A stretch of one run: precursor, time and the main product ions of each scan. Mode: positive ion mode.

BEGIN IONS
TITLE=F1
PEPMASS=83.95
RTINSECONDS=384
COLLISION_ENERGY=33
83.90 100
END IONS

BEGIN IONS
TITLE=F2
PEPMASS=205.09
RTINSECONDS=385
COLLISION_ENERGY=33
149.12 4
158.81 4
169.04 9
169.96 29
173.00 2
186.05 56
187.09 100
188.04 5
END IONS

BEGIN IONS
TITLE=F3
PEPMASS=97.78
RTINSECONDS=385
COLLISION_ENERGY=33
54.91 1
68.80 2
69.94 1
97.96 100
END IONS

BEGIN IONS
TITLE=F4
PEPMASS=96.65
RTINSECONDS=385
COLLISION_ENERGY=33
68.89 1
96.94 100
END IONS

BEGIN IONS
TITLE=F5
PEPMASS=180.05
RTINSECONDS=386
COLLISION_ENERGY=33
104.82 3
131.91 15
133.06 68
134.01 56
134.99 15
144.99 2
146.88 5
148.05 7
151.07 6
152.09 4
161.05 10
162.01 14
163.03 100
180.19 3
END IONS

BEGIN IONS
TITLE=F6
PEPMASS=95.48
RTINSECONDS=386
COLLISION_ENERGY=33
94.92 100
95.92 78
END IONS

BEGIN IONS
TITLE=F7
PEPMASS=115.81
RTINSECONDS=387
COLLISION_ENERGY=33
83.92 100
86.93 2
96.81 7
98.01 2
115.96 96
END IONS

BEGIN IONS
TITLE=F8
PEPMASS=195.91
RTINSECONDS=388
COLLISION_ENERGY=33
163.92 100
181.77 4
END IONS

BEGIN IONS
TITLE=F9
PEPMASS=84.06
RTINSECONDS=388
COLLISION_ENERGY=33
83.78 100
END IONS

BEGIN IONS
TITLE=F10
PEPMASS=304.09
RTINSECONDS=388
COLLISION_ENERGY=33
199.03 21
270.90 2
271.84 3
286.21 16
286.91 100
END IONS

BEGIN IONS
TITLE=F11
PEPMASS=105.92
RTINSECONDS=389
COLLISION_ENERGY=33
59.04 1
59.90 2
72.93 6
76.89 1
86.94 3
88.03 13
88.91 9
106.03 100
END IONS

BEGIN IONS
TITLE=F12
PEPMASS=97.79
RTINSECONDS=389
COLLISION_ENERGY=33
54.84 1
68.93 1
97.95 100
END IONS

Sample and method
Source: Nicotiana tabacum
Sample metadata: material: leaf; method: LC-MS positive ion mode, Thermo LTQ; strain: White Burley
Data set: M-CMV infected Nicotiana tabacum
Repository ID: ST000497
